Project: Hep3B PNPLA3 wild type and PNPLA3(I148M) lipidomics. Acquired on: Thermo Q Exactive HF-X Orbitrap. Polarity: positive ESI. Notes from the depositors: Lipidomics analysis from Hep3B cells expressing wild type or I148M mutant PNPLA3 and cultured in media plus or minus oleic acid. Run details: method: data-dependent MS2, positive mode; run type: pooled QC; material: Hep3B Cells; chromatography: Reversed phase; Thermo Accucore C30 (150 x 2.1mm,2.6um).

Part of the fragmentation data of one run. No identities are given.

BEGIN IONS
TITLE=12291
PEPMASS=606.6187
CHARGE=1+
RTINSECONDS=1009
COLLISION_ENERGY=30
90.0501 9
93.1110 10
183.1852 10
208.8323 10
240.9814 9
266.2838 100
311.9236 12
333.7254 10
340.3567 40
447.8514 11
454.0922 12
490.1336 12
588.6066 19
END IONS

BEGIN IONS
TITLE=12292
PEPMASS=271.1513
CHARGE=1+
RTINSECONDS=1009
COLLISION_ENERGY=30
66.9244 18
143.9846 15
271.1509 100
END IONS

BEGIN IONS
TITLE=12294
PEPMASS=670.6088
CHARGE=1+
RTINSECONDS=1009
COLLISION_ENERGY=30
62.0039 24
72.0576 13
95.1244 17
154.0703 16
181.9088 14
183.7781 14
186.0208 16
272.8796 15
302.7984 17
670.6110 100
END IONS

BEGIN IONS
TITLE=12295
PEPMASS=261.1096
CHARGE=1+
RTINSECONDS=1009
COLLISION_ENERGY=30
61.0921 21
78.0029 17
194.2421 19
213.2574 32
213.2700 90
261.1094 100
END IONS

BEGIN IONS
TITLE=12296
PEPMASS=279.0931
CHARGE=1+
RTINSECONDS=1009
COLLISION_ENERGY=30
57.0260 4
58.9992 4
149.0232 24
229.8501 6
253.7679 4
279.0929 100
END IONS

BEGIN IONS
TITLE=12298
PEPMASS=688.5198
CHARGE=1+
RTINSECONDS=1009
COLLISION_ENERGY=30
59.9933 36
89.0600 100
129.9338 37
133.0858 51
159.0108 37
213.0992 40
216.0704 44
302.8011 64
310.9239 43
408.0116 39
504.2707 39
586.1160 40
END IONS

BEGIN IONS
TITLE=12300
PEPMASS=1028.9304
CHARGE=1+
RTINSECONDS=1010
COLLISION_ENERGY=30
73.0931 4
79.0131 4
105.0698 6
288.7838 5
302.7871 16
304.6883 4
355.2982 6
384.3253 100
384.3528 5
401.3515 41
622.3515 4
665.5975 6
701.2014 7
815.0323 4
END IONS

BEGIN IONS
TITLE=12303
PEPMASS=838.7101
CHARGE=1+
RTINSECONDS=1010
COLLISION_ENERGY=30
90.0890 16
98.8669 15
106.8465 12
120.9280 13
184.0731 71
292.2983 100
302.7850 54
310.3089 17
660.3947 16
827.8228 17
END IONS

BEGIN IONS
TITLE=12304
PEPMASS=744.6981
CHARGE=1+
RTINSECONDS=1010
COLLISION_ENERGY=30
97.0948 34
121.9187 36
302.7951 54
334.0982 38
357.0959 50
384.3246 100
386.3399 83
593.9320 38
END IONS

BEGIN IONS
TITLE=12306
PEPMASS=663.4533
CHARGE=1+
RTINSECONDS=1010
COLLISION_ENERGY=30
52.0572 11
54.9910 9
86.0484 10
100.1123 32
191.8982 10
193.8340 9
302.7935 65
364.3557 25
368.0962 11
381.3832 100
439.2020 20
492.8501 11
495.2650 73
END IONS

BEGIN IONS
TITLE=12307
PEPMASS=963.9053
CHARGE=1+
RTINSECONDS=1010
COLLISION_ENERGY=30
100.1122 27
103.8554 9
181.1136 10
281.2849 10
284.3134 10
302.7823 19
364.3566 35
381.3832 100
587.8484 9
606.6842 10
645.6283 46
662.3605 11
856.6362 12
897.2508 10
END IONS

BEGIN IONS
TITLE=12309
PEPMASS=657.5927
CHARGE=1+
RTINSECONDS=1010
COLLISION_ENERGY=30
51.0552 25
66.0807 31
151.1115 27
154.8328 27
189.8708 26
205.8655 27
215.2344 86
223.1959 41
290.2837 34
358.3095 100
371.2746 30
392.7105 31
456.3645 31
END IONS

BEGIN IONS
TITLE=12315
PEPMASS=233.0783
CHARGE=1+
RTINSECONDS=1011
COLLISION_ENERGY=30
67.9416 17
90.0180 18
191.1539 16
200.2018 15
207.9301 20
229.8712 17
233.0779 100
END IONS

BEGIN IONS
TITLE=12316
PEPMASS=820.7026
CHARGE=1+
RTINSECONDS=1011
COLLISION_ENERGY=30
113.1295 7
184.0731 25
231.7990 7
240.2474 8
249.0939 9
280.3010 9
280.8379 10
292.2993 100
302.7919 15
310.3103 11
362.1597 7
466.8365 8
535.7519 7
END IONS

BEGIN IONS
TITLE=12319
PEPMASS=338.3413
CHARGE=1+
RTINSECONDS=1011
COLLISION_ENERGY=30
66.9646 39
96.0317 35
225.9881 46
302.7983 100
END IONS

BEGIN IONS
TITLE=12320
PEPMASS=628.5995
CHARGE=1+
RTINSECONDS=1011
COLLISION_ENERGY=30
53.9163 26
89.0599 85
119.0601 30
133.0857 44
222.8459 27
236.0813 26
302.7868 89
340.8458 27
611.7198 28
628.5986 100
END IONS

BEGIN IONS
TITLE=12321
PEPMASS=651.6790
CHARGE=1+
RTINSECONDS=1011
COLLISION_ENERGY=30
72.0140 21
129.0962 19
158.8344 21
213.2086 100
251.2420 28
266.2840 49
302.7913 28
404.9175 25
500.3007 23
END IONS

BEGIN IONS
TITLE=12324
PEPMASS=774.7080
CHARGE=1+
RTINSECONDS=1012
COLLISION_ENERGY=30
62.0828 14
68.0645 9
74.0969 100
99.0591 9
184.0731 42
210.7871 69
210.8008 34
266.8880 12
287.0748 11
302.7816 11
302.7983 22
384.3250 37
564.9503 10
END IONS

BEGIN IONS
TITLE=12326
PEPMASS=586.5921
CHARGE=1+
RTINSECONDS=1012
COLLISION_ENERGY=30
56.0816 3
93.0766 3
121.9525 3
158.1130 4
159.0368 4
211.0286 34
264.2680 100
302.7998 8
335.3797 5
348.7397 3
375.1564 4
388.0097 4
389.2845 3
494.0819 3
END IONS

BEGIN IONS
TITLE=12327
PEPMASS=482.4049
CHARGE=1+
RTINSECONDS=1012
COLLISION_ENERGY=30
89.0600 78
133.0859 100
180.1558 33
184.7878 30
288.7976 31
302.7928 51
401.7777 31
434.7920 32
451.1752 35
END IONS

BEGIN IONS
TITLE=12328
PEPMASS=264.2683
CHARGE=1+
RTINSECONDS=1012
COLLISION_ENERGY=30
55.9130 9
61.9892 8
226.2817 8
264.2681 100
END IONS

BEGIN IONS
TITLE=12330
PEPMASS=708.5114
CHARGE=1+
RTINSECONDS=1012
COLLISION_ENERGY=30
57.9532 13
67.0432 14
175.8617 13
239.1030 14
277.0304 15
297.3344 15
302.7791 28
302.8001 43
328.7807 16
495.2641 100
551.3275 72
553.0554 17
607.3912 27
END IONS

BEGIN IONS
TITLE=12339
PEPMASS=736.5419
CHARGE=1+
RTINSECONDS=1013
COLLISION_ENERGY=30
74.0970 100
149.0051 17
160.1155 15
230.8062 19
233.7858 17
295.9718 18
302.7967 55
393.1138 17
539.8024 18
END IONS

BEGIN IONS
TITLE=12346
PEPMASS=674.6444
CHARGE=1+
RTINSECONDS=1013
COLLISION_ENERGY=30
71.9605 33
88.9393 29
130.1705 27
262.2530 100
282.1215 30
290.2840 47
295.9118 29
302.7854 45
319.0537 31
349.2791 31
439.4713 31
446.1103 32
553.7157 31
594.0078 33
END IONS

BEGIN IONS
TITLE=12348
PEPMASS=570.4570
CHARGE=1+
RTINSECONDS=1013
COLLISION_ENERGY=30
50.0227 18
62.0940 28
62.9666 18
89.0600 100
133.0857 72
168.8469 17
171.8337 18
186.1970 17
248.0273 18
277.9774 17
302.7909 57
335.0284 16
399.9639 18
END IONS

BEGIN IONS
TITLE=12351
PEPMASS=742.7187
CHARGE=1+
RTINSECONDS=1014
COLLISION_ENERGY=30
74.0968 35
90.9221 34
122.0177 28
140.0222 33
302.7859 100
310.9536 30
347.3212 34
386.3399 85
414.3721 69
END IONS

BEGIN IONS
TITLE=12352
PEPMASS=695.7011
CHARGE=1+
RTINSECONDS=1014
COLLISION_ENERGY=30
52.0657 34
74.0969 100
99.9694 36
157.9280 35
264.2688 52
290.6990 38
302.7979 57
372.4487 44
399.0331 53
507.5684 38
508.2639 45
END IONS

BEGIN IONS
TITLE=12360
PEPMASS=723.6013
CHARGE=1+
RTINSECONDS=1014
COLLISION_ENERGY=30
74.9206 3
75.0230 3
86.8801 3
89.9375 4
173.9221 4
270.0994 3
302.7906 19
495.2658 10
551.3290 5
650.9847 4
701.9483 5
723.5998 100
END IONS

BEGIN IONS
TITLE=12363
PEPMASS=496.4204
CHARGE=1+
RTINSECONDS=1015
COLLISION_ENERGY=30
89.0600 62
98.8916 24
179.9041 34
233.9694 29
302.7904 100
315.0103 28
END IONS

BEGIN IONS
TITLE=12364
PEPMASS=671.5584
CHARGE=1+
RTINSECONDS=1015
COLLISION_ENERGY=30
53.9729 78
57.0719 89
58.0100 87
98.0585 88
161.0079 77
162.9824 88
302.7950 94
344.0602 94
381.6858 92
408.8247 100
418.8923 82
649.9067 85
END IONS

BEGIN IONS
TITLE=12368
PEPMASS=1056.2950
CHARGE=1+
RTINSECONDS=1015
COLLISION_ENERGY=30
91.0576 43
167.0550 51
210.7527 37
210.7555 36
239.0944 96
299.0607 100
302.7816 64
302.7999 59
355.0687 53
359.0268 48
361.0275 35
467.9328 35
585.4376 35
816.8810 37
END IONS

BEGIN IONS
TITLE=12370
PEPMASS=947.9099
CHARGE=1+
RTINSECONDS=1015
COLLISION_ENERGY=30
73.0418 18
100.1122 45
113.1160 17
186.2215 19
206.0113 18
214.2716 17
267.9222 19
302.7865 33
364.3568 21
381.3848 85
383.3990 100
415.1573 17
657.3923 21
END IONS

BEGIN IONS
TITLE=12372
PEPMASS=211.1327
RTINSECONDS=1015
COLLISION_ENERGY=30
105.0337 33
109.1013 10
123.0806 34
128.0193 32
133.1015 8
147.0505 11
149.0596 100
151.0752 23
151.1115 15
153.0909 30
175.1116 10
193.1224 12
198.1207 8
211.1329 58
END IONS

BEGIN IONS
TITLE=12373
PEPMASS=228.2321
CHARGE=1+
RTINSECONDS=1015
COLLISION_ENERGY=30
51.9551 5
60.9757 6
73.0546 6
84.9602 10
99.9914 6
149.0593 43
175.1484 8
222.9760 6
228.2319 100
END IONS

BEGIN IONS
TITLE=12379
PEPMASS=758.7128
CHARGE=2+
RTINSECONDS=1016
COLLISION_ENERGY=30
183.5016 11
184.0732 100
250.1268 12
299.0612 34
302.7990 51
344.9764 13
359.0269 21
384.3249 34
386.3419 32
414.3714 32
455.0355 14
518.6759 11
542.5557 13
705.6302 20
END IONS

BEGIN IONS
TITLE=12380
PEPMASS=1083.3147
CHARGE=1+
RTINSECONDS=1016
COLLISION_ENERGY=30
80.9046 15
122.8603 15
269.9442 14
302.7907 100
426.9746 14
473.3770 18
500.0251 16
650.5126 18
725.5076 17
790.0135 17
891.9553 19
END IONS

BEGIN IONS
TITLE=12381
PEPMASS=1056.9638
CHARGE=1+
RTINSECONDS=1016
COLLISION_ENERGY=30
73.0472 44
74.0969 56
91.0577 71
167.0551 71
225.0423 63
239.0945 62
285.0083 34
299.0615 100
300.0613 57
302.7907 66
355.0695 57
356.0691 34
359.0272 50
360.0279 34
END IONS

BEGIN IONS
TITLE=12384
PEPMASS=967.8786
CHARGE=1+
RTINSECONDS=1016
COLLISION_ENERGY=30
105.0700 8
166.8643 5
178.9032 5
271.8864 5
302.7885 20
355.3000 10
384.3251 60
386.3410 100
401.3508 6
403.3663 9
429.7406 6
457.7967 6
684.1038 5
701.3485 11
END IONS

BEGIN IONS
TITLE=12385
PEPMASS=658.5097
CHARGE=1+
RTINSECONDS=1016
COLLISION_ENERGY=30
89.0599 98
118.9501 31
123.0339 43
133.0855 100
146.1016 38
239.0961 37
263.2545 36
302.7840 80
302.8026 73
323.0315 39
331.2415 41
358.3092 39
411.1518 40
632.4666 37
END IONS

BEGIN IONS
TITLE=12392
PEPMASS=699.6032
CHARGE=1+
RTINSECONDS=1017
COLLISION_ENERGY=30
105.0698 42
125.8557 15
159.8060 18
170.1664 18
174.2120 16
302.7892 100
358.3095 22
363.6815 18
384.3247 33
408.8238 19
408.8611 19
513.8135 21
647.9299 18
648.0517 19
END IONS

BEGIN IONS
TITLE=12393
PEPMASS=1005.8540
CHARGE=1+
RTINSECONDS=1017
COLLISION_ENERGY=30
101.9202 10
302.7837 34
314.7665 12
341.0163 15
393.2652 11
566.4973 15
634.5298 13
669.5519 12
701.5885 14
705.5864 51
805.3096 15
899.9446 14
965.1996 15
1005.8544 100
END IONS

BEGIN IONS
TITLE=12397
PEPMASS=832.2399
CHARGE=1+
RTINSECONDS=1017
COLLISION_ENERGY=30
62.0869 59
162.8475 29
167.0553 47
184.0731 92
255.1930 28
260.0234 27
299.0606 67
302.7911 100
318.0770 32
355.0690 62
418.0517 33
537.6084 34
612.4061 34
END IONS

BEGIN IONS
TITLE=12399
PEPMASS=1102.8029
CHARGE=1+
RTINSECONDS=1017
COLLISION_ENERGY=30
184.0876 32
207.1058 41
249.8914 35
252.7840 39
302.7787 55
302.7982 100
345.2174 34
394.7755 38
441.9200 36
513.2518 42
554.8015 35
562.9064 42
700.8422 49
700.9062 60
END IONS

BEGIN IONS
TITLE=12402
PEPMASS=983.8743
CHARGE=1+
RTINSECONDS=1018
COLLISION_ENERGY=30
105.0699 5
117.0698 3
131.0851 4
145.1010 3
171.1154 3
187.1473 3
299.9640 3
355.2990 12
367.2993 4
370.2018 2
384.3252 100
401.3522 29
620.1747 3
897.0437 3
END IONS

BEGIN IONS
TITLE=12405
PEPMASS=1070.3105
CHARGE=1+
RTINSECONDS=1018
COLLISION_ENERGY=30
108.0688 23
166.9427 21
302.7935 100
307.3179 26
315.2581 20
349.3812 23
425.6604 23
554.3456 28
701.3585 36
799.3869 24
859.4536 31
END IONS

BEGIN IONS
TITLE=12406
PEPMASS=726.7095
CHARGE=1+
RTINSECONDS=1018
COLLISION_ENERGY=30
100.1124 45
108.9106 29
129.0612 28
139.0443 26
158.0675 25
182.9512 28
247.9412 27
302.7978 38
381.3829 100
385.3292 59
496.7456 30
519.6918 32
END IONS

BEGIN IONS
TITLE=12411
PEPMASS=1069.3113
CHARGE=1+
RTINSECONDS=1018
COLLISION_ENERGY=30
89.0354 31
98.0288 27
248.0170 29
275.3237 28
302.7948 100
363.9275 31
643.6443 30
735.0217 31
END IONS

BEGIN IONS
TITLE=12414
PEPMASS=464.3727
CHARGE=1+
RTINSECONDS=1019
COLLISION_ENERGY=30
51.9239 27
95.9328 25
210.0005 25
214.0601 29
216.7995 27
222.9556 23
302.0757 25
302.7968 100
386.9799 26
437.1126 27
442.0125 31
END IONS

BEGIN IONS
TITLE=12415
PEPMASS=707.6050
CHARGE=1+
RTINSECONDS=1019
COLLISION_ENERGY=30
159.8148 12
165.0258 12
183.8366 10
302.7904 36
387.8485 10
394.1241 10
403.0113 12
586.7352 11
617.9351 12
634.6089 11
640.2899 11
650.2168 11
701.9131 19
707.6031 100
END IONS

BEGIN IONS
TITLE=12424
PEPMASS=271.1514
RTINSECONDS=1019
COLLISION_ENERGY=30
226.0320 12
235.9269 13
241.7755 14
253.2216 13
271.1510 100
END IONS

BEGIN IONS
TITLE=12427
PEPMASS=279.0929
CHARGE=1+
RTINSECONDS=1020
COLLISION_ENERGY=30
55.9703 5
57.0705 6
75.8872 5
92.1176 6
149.0233 15
179.1322 5
219.2121 5
279.0928 100
END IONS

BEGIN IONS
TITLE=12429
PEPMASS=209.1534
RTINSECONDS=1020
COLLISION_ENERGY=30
59.0497 12
87.0616 11
143.9565 10
149.0230 22
149.0598 10
149.0714 10
209.1534 100
END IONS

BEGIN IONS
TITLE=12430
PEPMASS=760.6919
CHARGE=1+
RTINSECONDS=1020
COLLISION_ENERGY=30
72.9558 7
89.0487 7
114.1271 7
168.1399 7
184.0730 100
273.2141 7
302.7895 15
373.8683 8
384.3258 13
385.3279 16
431.4000 7
462.9069 8
735.4997 8
END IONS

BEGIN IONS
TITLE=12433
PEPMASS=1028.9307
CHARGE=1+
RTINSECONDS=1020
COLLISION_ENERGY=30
158.0187 4
281.0415 4
302.7912 15
333.2053 4
355.2983 8
384.3249 100
401.3519 44
425.3882 4
511.1431 4
542.1873 4
566.4656 4
665.5953 8
701.2644 7
743.1003 5
END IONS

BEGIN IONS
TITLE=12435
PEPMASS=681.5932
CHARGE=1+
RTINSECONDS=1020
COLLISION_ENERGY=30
100.1123 26
105.0702 2
302.7809 6
302.8022 4
364.3567 23
381.3831 100
384.3246 3
400.3198 2
645.6284 24
END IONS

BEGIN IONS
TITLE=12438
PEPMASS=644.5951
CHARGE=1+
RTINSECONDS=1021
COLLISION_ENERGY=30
65.9956 5
89.0600 13
89.9489 5
90.0538 6
100.0323 5
133.0856 15
252.0473 5
255.2805 6
278.2834 54
296.2943 12
302.7942 22
545.1022 6
592.7238 6
644.5939 100
END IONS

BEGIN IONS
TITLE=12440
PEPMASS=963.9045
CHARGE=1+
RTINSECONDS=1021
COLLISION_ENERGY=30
100.1122 29
176.1947 13
302.7993 25
364.3564 24
381.3830 100
537.6751 12
541.5136 15
645.6268 53
655.7846 14
701.7371 13
719.1403 13
753.1268 14
762.1394 14
803.4542 14
END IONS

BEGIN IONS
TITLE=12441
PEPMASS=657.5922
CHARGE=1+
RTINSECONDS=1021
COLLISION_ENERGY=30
105.0700 40
182.0804 27
183.9778 34
197.2017 30
229.9138 29
246.2683 32
265.9857 28
300.2661 27
302.7950 97
358.3103 100
451.0580 32
525.1415 29
592.7082 31
END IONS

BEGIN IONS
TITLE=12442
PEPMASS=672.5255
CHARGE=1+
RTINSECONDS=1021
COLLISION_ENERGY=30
64.0839 46
89.0599 100
97.8771 46
133.0855 51
195.2188 46
261.7109 46
287.0373 48
293.0743 48
302.7851 81
445.8472 48
543.3785 63
549.0176 51
568.5936 47
603.7336 50
END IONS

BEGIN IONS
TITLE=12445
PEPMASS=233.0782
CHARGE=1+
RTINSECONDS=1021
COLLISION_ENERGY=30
50.8976 17
52.9170 18
163.1473 23
201.7838 17
233.0776 100
END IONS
